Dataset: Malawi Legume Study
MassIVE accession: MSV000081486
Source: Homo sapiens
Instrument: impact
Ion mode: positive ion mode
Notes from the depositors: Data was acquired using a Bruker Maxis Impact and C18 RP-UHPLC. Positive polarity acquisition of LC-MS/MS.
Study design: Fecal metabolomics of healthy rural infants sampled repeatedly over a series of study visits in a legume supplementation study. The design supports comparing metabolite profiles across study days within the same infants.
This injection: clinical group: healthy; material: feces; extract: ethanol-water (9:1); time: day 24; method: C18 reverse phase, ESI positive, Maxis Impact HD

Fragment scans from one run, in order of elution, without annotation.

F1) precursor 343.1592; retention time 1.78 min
• 85.075 ... 7%
• 99.115 ... 4%
• 105.032 ... 24%
• 106.034 ... 9%
• 136.931 ... 7%
• 139.023 ... 5%
• 163.075 ... 100%
• 164.076 ... 15%
• 165.081 ... 5%
• 205.949 ... 5%
• 211.113 ... 6%
• 233.089 ... 5%
• 247.088 ... 4%
• 249.040 ... 6%
• 261.006 ... 5%
• 291.058 ... 6%
• 336.917 ... 4%
• 341.119 ... 5%

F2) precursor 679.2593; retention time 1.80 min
• 286.180 ... 4%
• 291.090 ... 4%
• 337.103 ... 60%
• 338.103 ... 16%
• 365.138 ... 100%
• 366.141 ... 15%
• 369.413 ... 5%
• 387.042 ... 6%
• 417.089 ... 4%
• 450.994 ... 5%
• 469.048 ... 4%
• 560.466 ... 6%

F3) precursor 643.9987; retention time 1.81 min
• 85.032 ... 72%
• 149.057 ... 69%
• 225.042 ... 64%
• 268.926 ... 64%
• 311.955 ... 67%
• 316.189 ... 69%
• 324.034 ... 75%
• 324.089 ... 78%
• 337.061 ... 64%
• 356.075 ... 72%
• 377.244 ... 89%
• 447.959 ... 78%
• 487.546 ... 83%
• 498.961 ... 100%
• 505.124 ... 69%
• 529.446 ... 86%
• 554.968 ... 75%
• 641.016 ... 83%

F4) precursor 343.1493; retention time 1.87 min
• 100.114 ... 7%
• 105.032 ... 54%
• 106.038 ... 5%
• 152.963 ... 6%
• 163.075 ... 100%
• 164.022 ... 6%
• 164.083 ... 18%
• 207.920 ... 9%
• 221.075 ... 6%
• 240.959 ... 8%
• 256.867 ... 7%
• 258.010 ... 12%
• 259.165 ... 6%
• 263.991 ... 7%
• 295.194 ... 6%
• 317.066 ... 7%
• 327.180 ... 6%
• 341.260 ... 8%

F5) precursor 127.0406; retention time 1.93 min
• 82.067 ... 6%
• 84.960 ... 29%
• 109.027 ... 8%
• 109.048 ... 7%
• 113.017 ... 7%
• 122.020 ... 8%
• 127.038 ... 100%

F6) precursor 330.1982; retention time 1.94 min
• 105.035 ... 5%
• 149.060 ... 100%
• 150.065 ... 8%
• 156.076 ... 10%
• 266.902 ... 4%
• 274.163 ... 6%

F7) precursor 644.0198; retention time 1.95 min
• 128.068 ... 10%
• 149.058 ... 11%
• 197.009 ... 6%
• 256.905 ... 12%
• 267.025 ... 9%
• 273.030 ... 6%
• 308.939 ... 7%
• 401.844 ... 6%
• 404.072 ... 6%
• 420.975 ... 6%
• 427.152 ... 6%
• 444.948 ... 6%
• 473.942 ... 6%
• 494.250 ... 8%
• 518.479 ... 7%
• 579.034 ... 6%
• 641.490 ... 8%
• 644.010 ... 100%

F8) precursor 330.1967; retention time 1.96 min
• 149.059 ... 100%
• 156.080 ... 8%
• 183.148 ... 8%

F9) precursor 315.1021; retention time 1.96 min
• 105.032 ... 10%
• 149.059 ... 100%
• 150.062 ... 10%

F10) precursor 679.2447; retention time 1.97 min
• 309.041 ... 6%
• 337.104 ... 53%
• 338.106 ... 9%
• 365.135 ... 100%
• 366.137 ... 22%
• 367.140 ... 5%
• 495.700 ... 5%

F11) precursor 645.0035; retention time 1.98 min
• 190.242 ... 49%
• 228.985 ... 34%
• 289.959 ... 39%
• 324.023 ... 45%
• 330.033 ... 49%
• 336.178 ... 41%
• 337.105 ... 100%
• 366.197 ... 38%
• 422.992 ... 35%
• 442.717 ... 41%
• 454.176 ... 35%
• 462.530 ... 70%
• 515.788 ... 35%
• 541.232 ... 45%
• 565.852 ... 35%
• 572.951 ... 38%
• 583.489 ... 35%
• 645.013 ... 85%

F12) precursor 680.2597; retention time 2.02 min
• 125.036 ... 5%
• 177.017 ... 5%
• 323.100 ... 5%
• 337.051 ... 6%
• 337.106 ... 45%
• 338.109 ... 13%
• 365.059 ... 9%
• 365.135 ... 100%
• 366.146 ... 31%
• 427.093 ... 5%
• 483.082 ... 5%
• 490.078 ... 6%
• 517.886 ... 5%
• 524.414 ... 8%
• 535.226 ... 6%
• 541.978 ... 5%
• 581.934 ... 5%
• 602.022 ... 5%

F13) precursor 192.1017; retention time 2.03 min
• 97.000 ... 8%
• 115.079 ... 9%
• 119.083 ... 6%
• 126.100 ... 6%
• 135.046 ... 14%
• 150.087 ... 5%
• 151.108 ... 9%
• 164.049 ... 6%
• 167.951 ... 5%
• 167.981 ... 6%
• 169.114 ... 4%
• 172.975 ... 5%
• 174.110 ... 4%
• 180.938 ... 6%
• 186.896 ... 6%
• 192.100 ... 100%

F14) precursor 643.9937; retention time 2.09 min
• 149.065 ... 98%
• 219.042 ... 67%
• 237.085 ... 65%
• 285.068 ... 75%
• 308.012 ... 65%
• 315.967 ... 80%
• 318.006 ... 72%
• 330.877 ... 67%
• 337.095 ... 72%
• 344.038 ... 67%
• 430.179 ... 70%
• 437.954 ... 70%
• 449.000 ... 78%
• 476.335 ... 72%
• 478.917 ... 72%
• 598.643 ... 72%
• 622.033 ... 100%
• 633.250 ... 80%

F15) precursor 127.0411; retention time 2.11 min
• 84.960 ... 13%
• 102.971 ... 13%
• 127.039 ... 100%

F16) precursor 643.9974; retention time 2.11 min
• 176.963 ... 42%
• 204.098 ... 47%
• 226.032 ... 42%
• 228.900 ... 42%
• 256.889 ... 56%
• 327.067 ... 51%
• 331.926 ... 53%
• 352.849 ... 71%
• 356.932 ... 51%
• 430.964 ... 58%
• 477.993 ... 71%
• 482.890 ... 69%
• 532.003 ... 67%
• 534.017 ... 80%
• 580.948 ... 42%
• 600.987 ... 47%
• 622.045 ... 42%
• 640.997 ... 100%

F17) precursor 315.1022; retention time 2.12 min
• 105.033 ... 13%
• 149.059 ... 100%
• 150.063 ... 14%

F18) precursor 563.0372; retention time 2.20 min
• 85.030 ... 6%
• 155.956 ... 6%
• 156.016 ... 6%
• 192.002 ... 6%
• 249.038 ... 6%
• 271.029 ... 17%
• 292.969 ... 8%
• 293.013 ... 100%
• 294.014 ... 20%
• 309.942 ... 6%
• 337.106 ... 6%
• 366.135 ... 7%
• 389.065 ... 6%
• 431.021 ... 8%
• 484.998 ... 6%
• 501.842 ... 6%
• 511.556 ... 8%
• 520.523 ... 11%

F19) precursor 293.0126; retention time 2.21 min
• 148.938 ... 3%
• 163.074 ... 3%
• 177.053 ... 4%
• 184.076 ... 3%
• 199.952 ... 4%
• 218.997 ... 4%
• 219.107 ... 5%
• 229.035 ... 4%
• 231.027 ... 5%
• 232.208 ... 6%
• 245.105 ... 3%
• 250.020 ... 4%
• 252.095 ... 5%
• 254.118 ... 4%
• 291.105 ... 6%
• 293.013 ... 100%

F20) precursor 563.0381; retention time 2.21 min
• 192.046 ... 4%
• 251.130 ... 4%
• 259.112 ... 5%
• 271.032 ... 12%
• 290.022 ... 4%
• 292.740 ... 5%
• 293.012 ... 100%
• 294.023 ... 14%
• 295.011 ... 13%
• 311.032 ... 6%
• 337.102 ... 10%
• 338.124 ... 7%
• 363.009 ... 4%
• 384.454 ... 5%
• 450.059 ... 4%
• 472.111 ... 6%
• 507.681 ... 6%
• 556.598 ... 6%

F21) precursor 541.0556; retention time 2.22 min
• 108.018 ... 8%
• 108.044 ... 6%
• 156.009 ... 52%
• 182.094 ... 5%
• 182.995 ... 5%
• 204.932 ... 6%
• 241.073 ... 6%
• 253.023 ... 6%
• 271.032 ... 100%
• 272.035 ... 17%
• 287.121 ... 5%
• 308.960 ... 5%
• 318.971 ... 5%
• 342.952 ... 6%
• 345.003 ... 7%
• 363.014 ... 8%
• 455.323 ... 7%
• 470.905 ... 6%

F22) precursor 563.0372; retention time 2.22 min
• 87.064 ... 8%
• 156.013 ... 10%
• 226.110 ... 6%
• 278.952 ... 7%
• 293.016 ... 100%
• 296.056 ... 7%
• 311.020 ... 17%
• 337.098 ... 8%
• 348.988 ... 7%
• 363.006 ... 12%
• 369.060 ... 8%
• 379.946 ... 7%
• 432.869 ... 7%
• 465.508 ... 7%
• 487.539 ... 9%
• 498.116 ... 10%
• 503.679 ... 7%
• 506.035 ... 7%

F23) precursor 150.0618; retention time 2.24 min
• 84.961 ... 20%
• 105.033 ... 100%
• 106.939 ... 11%
• 131.998 ... 15%
• 133.010 ... 25%
• 134.006 ... 16%
• 136.996 ... 18%
• 146.028 ... 21%
• 147.042 ... 26%
• 150.064 ... 82%

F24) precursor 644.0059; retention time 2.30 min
• 149.056 ... 7%
• 262.004 ... 6%
• 288.016 ... 7%
• 308.871 ... 6%
• 328.908 ... 6%
• 396.922 ... 9%
• 409.070 ... 6%
• 412.004 ... 7%
• 470.844 ... 6%
• 486.985 ... 6%
• 515.713 ... 6%
• 518.568 ... 7%
• 563.921 ... 6%
• 591.002 ... 8%
• 622.019 ... 8%
• 640.633 ... 9%
• 641.005 ... 11%
• 644.012 ... 100%

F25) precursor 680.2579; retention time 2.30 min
• 294.062 ... 5%
• 294.172 ... 4%
• 309.033 ... 5%
• 337.100 ... 29%
• 338.103 ... 14%
• 365.134 ... 100%
• 366.141 ... 20%
• 367.140 ... 6%
• 368.003 ... 4%
• 430.066 ... 4%
• 536.027 ... 4%
• 584.111 ... 4%

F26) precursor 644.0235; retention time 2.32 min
• 149.058 ... 100%
• 228.971 ... 26%
• 248.275 ... 47%
• 296.923 ... 27%
• 326.906 ... 33%
• 344.960 ... 29%
• 359.041 ... 31%
• 393.092 ... 34%
• 395.969 ... 30%
• 424.486 ... 33%
• 447.231 ... 30%
• 470.426 ... 28%
• 494.166 ... 27%
• 495.036 ... 37%
• 495.661 ... 35%
• 505.446 ... 30%
• 513.155 ... 40%
• 515.672 ... 34%

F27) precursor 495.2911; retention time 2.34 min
• 129.055 ... 8%
• 149.011 ... 12%
• 226.093 ... 9%
• 247.071 ... 9%
• 266.917 ... 12%
• 271.099 ... 10%
• 276.975 ... 9%
• 281.967 ... 11%
• 312.023 ... 11%
• 337.096 ... 13%
• 409.059 ... 9%
• 413.239 ... 8%
• 427.268 ... 9%
• 432.085 ... 9%
• 452.262 ... 9%
• 466.285 ... 13%
• 493.286 ... 26%
• 495.290 ... 100%

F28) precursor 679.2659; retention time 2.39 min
• 136.072 ... 5%
• 195.005 ... 6%
• 244.965 ... 4%
• 313.132 ... 5%
• 331.954 ... 5%
• 337.106 ... 32%
• 338.113 ... 9%
• 344.961 ... 4%
• 365.134 ... 100%
• 366.141 ... 24%
• 404.773 ... 4%
• 485.382 ... 5%
• 546.863 ... 5%
• 561.556 ... 5%
• 602.311 ... 4%
• 622.028 ... 6%

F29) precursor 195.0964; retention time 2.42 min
• 89.055 ... 21%
• 105.037 ... 29%
• 124.039 ... 24%
• 126.024 ... 57%
• 135.045 ... 100%
• 136.047 ... 23%
• 149.025 ... 39%
• 160.996 ... 40%
• 172.950 ... 45%
• 177.017 ... 68%
• 179.001 ... 29%
• 195.097 ... 24%

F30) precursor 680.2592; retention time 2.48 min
• 337.106 ... 76%
• 338.104 ... 7%
• 350.906 ... 4%
• 365.071 ... 8%
• 365.136 ... 100%
• 366.143 ... 16%
• 391.077 ... 4%
• 400.914 ... 4%
• 412.448 ... 5%
• 456.996 ... 5%
• 493.304 ... 4%
• 495.028 ... 4%
• 595.856 ... 4%
